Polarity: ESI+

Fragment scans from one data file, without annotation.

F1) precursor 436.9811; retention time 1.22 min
strong (>30%): 272.9428
weak (<5%): 270.9466

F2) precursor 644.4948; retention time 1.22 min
strong (>30%): 617.3962 133.0808 89.0605
medium (5-30%): 177.1078 627.4574 213.2300 459.2793 301.2767 514.4169 171.1148 175.1011 221.1367 257.2378 309.2046 57.0700 71.0880 89.0539 99.1230 117.0690 119.0886 128.0594 128.0610 145.0999 159.1196 187.1455 227.1321 265.1608 272.9675

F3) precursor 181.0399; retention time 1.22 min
strong (>30%): 166.0361
medium (5-30%): 106.0643 165.0255 164.0395 46.0375
weak (<5%): 131.0615 132.0687

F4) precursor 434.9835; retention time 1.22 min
strong (>30%): 270.9453

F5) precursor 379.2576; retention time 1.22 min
strong (>30%): 165.0457 337.2433 167.0394
medium (5-30%): 166.0510 319.2345 160.1237 179.0238 276.2259 294.2450 41.0387 69.0664 97.0619 99.0551 107.0825 109.1009 117.0666 123.1150 130.0648 133.0995 157.1028 159.1135 241.1938 277.2130 292.2345 320.2528
weak (<5%): 105.0658 113.0599 119.0908

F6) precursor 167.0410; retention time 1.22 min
strong (>30%): 132.0688 167.0428 107.0723 131.0584 152.0210
medium (5-30%): 106.0644 43.0183 79.0560 133.0718 81.0439 77.0386 134.0704
weak (<5%): 81.0679 93.0698 108.0761 107.0418 109.0773 165.0491

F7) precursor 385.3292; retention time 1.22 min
strong (>30%): 149.0731 95.0862 237.2193 308.2579 121.1000 93.0685 81.0692 107.0854 266.2464
medium (5-30%): 135.1154 67.0552 83.0847 97.0633 147.1151 109.1009 132.0432 149.1279 167.1410 55.0538 57.0681 71.0837 79.0548 85.0977 102.0355 123.1150 131.0618 153.1250 161.1299

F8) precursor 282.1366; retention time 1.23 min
strong (>30%): 182.0452 102.0880 142.0153
medium (5-30%): 84.0799 85.0642 44.0484 57.0692
weak (<5%): 59.0508 94.0645

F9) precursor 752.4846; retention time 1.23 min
strong (>30%): 595.4713
medium (5-30%): 328.2637
weak (<5%): 597.4960

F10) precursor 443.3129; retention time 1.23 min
strong (>30%): 171.1171 69.0686 425.2999 93.0710 83.0857 107.0866 81.0690
medium (5-30%): 95.0845 109.1021 443.3150 189.1297 119.0874 57.0712 111.0417 123.0788 145.1003 147.1146 161.1329 173.1341 187.1077 209.1294 215.1398 407.2904 69.0336 97.1017 117.0678 121.0980 131.0822

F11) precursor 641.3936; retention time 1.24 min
strong (>30%): 614.3777
medium (5-30%): 352.1566
weak (<5%): 278.1170 334.1457 180.1363

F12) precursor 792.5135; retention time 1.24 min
strong (>30%): 603.5353
weak (<5%): 601.5141

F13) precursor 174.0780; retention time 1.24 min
strong (>30%): 133.0786 130.0650 129.0527 118.0508 145.0739
medium (5-30%): 128.0460 146.0572 118.0645 106.0632 77.0387 131.0571 144.0435 102.0455 133.0527
weak (<5%): 72.0640 91.0525 41.0388 56.0481 77.0215 79.0511 104.0504 116.0476 119.0695 155.0596 171.0574

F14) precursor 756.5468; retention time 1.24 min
strong (>30%): 587.5388
medium (5-30%): 72.0446 599.4993
weak (<5%): 573.4830 86.0590 425.3025

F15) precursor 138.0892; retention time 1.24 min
strong (>30%): 77.0394 79.0568 91.0572 93.0706 111.0058 120.0779 69.0439 108.0376
medium (5-30%): 55.0545 82.0594

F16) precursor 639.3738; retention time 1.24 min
strong (>30%): 612.3686
medium (5-30%): 352.1533 334.1425 278.1141
weak (<5%): 639.3740

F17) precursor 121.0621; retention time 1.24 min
strong (>30%): 77.0374
medium (5-30%): 91.0550 65.0387 103.0525 51.0224
weak (<5%): 81.0440

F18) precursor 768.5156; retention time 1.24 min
strong (>30%): 599.5033
medium (5-30%): 72.0447 768.5099 192.0033
weak (<5%): 597.4889

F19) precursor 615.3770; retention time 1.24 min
strong (>30%): 588.3624
medium (5-30%): 352.1480 278.1118 334.1374
weak (<5%): 296.1236 180.1359

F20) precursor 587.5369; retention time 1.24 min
strong (>30%): 71.0860 587.5396 57.0702 85.1002
medium (5-30%): 99.1150 57.0331 577.5050 113.1327 127.1488 155.1796 141.1619
weak (<5%): 43.0542 169.1978

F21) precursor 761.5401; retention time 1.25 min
strong (>30%): 575.5005
medium (5-30%): 72.0447

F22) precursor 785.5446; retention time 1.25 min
strong (>30%): 599.5009
medium (5-30%): 72.0436

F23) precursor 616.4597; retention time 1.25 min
strong (>30%): 89.0597 133.0815 599.4221 177.1087 229.2162
medium (5-30%): 589.3713 85.1016 221.1358 185.1924 45.0333 141.1654 273.2471 459.2877 71.0837 73.0640 549.4814 599.3878
weak (<5%): 71.0813 99.1179 99.1221 161.1208 265.1622 273.2634 309.1815 339.2860 353.1550

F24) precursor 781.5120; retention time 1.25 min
strong (>30%): 595.4755
medium (5-30%): 72.0436
weak (<5%): 598.4881

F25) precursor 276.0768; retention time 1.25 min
strong (>30%): 207.0578 217.0415
medium (5-30%): 171.0515 190.0340 234.0709 205.0423 189.0453 174.0771 149.0044 164.0200 184.0602
weak (<5%): 146.0603 176.0146 249.0665 148.0624 157.0499 161.0728 162.0338 172.0233

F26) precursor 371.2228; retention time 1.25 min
strong (>30%): 271.1966 121.0628 139.0386 129.0541 119.0846
medium (5-30%): 133.1010 214.1456 95.0506 157.0991 111.0434 107.0883 105.0700 101.0587 121.1014 231.1698 93.0698 213.1615 133.0654 170.1135 91.0550 145.0990 143.0835 184.1630 57.0692 199.1479 173.1400 71.0861 109.1008

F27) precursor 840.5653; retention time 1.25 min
strong (>30%): 782.5526 184.0712
medium (5-30%): 778.5200
weak (<5%): 840.5657

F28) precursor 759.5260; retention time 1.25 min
strong (>30%): 573.4869
medium (5-30%): 72.0447

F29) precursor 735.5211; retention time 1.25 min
strong (>30%): 549.4902
medium (5-30%): 72.0447

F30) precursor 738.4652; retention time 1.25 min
strong (>30%): 549.4849

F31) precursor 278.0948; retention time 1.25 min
strong (>30%): 192.0484 209.0751
medium (5-30%): 251.0850 146.0586 234.0580 219.0568 159.0674

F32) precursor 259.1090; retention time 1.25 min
strong (>30%): 83.0488 98.0231 57.0713 72.0436 132.0558 133.0797 188.0780 203.1022
medium (5-30%): 55.0205 88.0221 141.0702 167.0734 200.0750 43.0174 55.0590 85.0251 88.0182 140.0558 145.0565 149.0693 185.0890 70.0303 74.0951 94.9616 109.0934 124.1128 154.0773 172.0746

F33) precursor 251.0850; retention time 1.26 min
strong (>30%): 192.0484 159.0691 146.0264
medium (5-30%): 146.0603 209.0730 100.0221 164.0523 88.0393 123.0262
weak (<5%): 149.0010 131.0729

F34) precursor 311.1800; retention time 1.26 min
strong (>30%): 81.0701 69.0708 132.0103 95.0843 86.0055
medium (5-30%): 67.0526 79.0544 93.0667 202.1054 284.1627 83.0843 97.1015 107.0835 121.0993 123.1190 135.1179 151.1483 44.0510 57.0700 58.9966 91.0533 91.0587 99.0253 113.0116 115.0668 145.1018 163.1545 169.1025

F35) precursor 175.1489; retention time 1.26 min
strong (>30%): 132.0423 130.0640
medium (5-30%): 133.0970 103.0562 105.0249 105.0709 156.0662 44.0473 94.0502 131.0754 142.0359 65.0383 71.0608 85.0377 100.0496 115.0531

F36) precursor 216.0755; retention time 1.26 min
strong (>30%): 116.1063 76.0764 84.0785
medium (5-30%): 44.0494 85.0641 57.0692 81.0692 59.0475
weak (<5%): 123.1133 216.0775 199.0469

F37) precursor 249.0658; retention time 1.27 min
strong (>30%): 207.0538 190.0282 164.0146 174.0697 119.0816 146.0603 161.0639 173.0644
medium (5-30%): 81.0667 91.0524 95.0601 109.0613 138.9939 143.0567 148.0590 160.0561 162.0266 207.0154 231.0078 130.9782 178.0227 185.0702

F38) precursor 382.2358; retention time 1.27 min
strong (>30%): 122.0242
medium (5-30%): 95.0843 109.1004 135.1195 202.1034 81.0676 84.0807 57.0700 69.0685 93.0708 97.1001 104.9992 107.0849 123.1175 131.0692 147.1194 149.1425 261.2560 326.2810 76.0161 79.0519 87.0245 101.0597 107.0791 111.1139 117.0630 117.0706 157.0809

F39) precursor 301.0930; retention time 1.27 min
strong (>30%): 301.0957
weak (<5%): 257.1087 93.0698 128.0489 256.0975 255.0951 131.0858

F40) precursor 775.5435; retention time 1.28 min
strong (>30%): 595.4673
medium (5-30%): 603.5143 621.4896 203.0170 600.5063
weak (<5%): 600.4891

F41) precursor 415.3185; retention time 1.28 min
strong (>30%): 139.0747 119.0859 121.0641
medium (5-30%): 69.0698 93.0696
weak (<5%): 397.3029 83.0845 95.0859 145.0987 369.3282 415.3184

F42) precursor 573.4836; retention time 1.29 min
strong (>30%): 573.4844
medium (5-30%): 95.0861 81.0692 109.1008 121.1013 67.0540 123.1179 135.1135 239.2409
weak (<5%): 83.0846 93.0684 107.0868 69.0699 237.2231 71.0848 97.1018 85.1002 149.1328 55.0538 79.0535 219.2145 137.1314 133.1041 261.2274 163.1479 57.0713 263.2354 147.1166

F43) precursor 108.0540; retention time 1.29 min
strong (>30%): 81.0440
medium (5-30%): 54.0334

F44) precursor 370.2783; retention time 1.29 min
strong (>30%): 95.0844 266.2841 324.2701 81.0702 109.1020 67.0550 87.0259 123.1145 93.0695 83.0844
medium (5-30%): 69.0685 113.0401 97.1002 121.1026 76.0223 135.1181 86.9880 101.0400 335.2457 307.2474 107.0865 55.0547 57.0690 79.0520 58.9967 99.0268 88.0390 97.0104

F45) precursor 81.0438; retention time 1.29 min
strong (>30%): 40.0171
medium (5-30%): 54.0332

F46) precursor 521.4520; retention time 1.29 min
strong (>30%): 521.4576
medium (5-30%): 95.0859 211.2036 109.1021 69.0698 71.0847 237.2271 57.0712 83.0832 97.1031 135.1149 312.2618 485.3490 67.0505 85.1027 109.0962 111.1156 143.0966 149.1360 163.1406 193.1947 219.2101 392.2500
weak (<5%): 81.0602 95.0804 121.0950 123.1084 193.1382

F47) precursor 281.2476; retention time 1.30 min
strong (>30%): 95.0844 69.0697 57.0701 109.1020 151.0278 81.0702 83.0844
medium (5-30%): 150.0228 71.0858 67.0550 55.0547 97.1002 119.0858 79.0558 107.0778 123.1161 149.0211 194.0279 43.0523 91.0507 91.0561 111.1155 133.1054 147.1145 175.1479 203.0500 222.0288
weak (<5%): 73.0434

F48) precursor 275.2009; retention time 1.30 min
strong (>30%): 105.0695 133.1019 119.0841 79.0557 147.1143 81.0701 91.0533 95.0829 130.0337 69.0673 83.0498 93.0707 119.0795 145.1017 159.1161
medium (5-30%): 55.0536 67.0583 86.0966 107.0820 109.1032 117.0645 123.0770 135.1178 175.0864 189.0444 202.1013 55.0151 59.0602

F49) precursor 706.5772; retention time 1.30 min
strong (>30%): 184.0730

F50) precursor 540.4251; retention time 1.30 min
strong (>30%): 340.3245 540.4259
medium (5-30%): 123.1161 283.2629 300.2849
weak (<5%): 366.3363

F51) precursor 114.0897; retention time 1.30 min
strong (>30%): 44.0111 41.0360 55.0517 114.0883 69.0676 43.0523 79.0510 77.0361
medium (5-30%): 96.0776 67.0517 55.0153 68.0467 72.0770
weak (<5%): 81.0528 86.0540
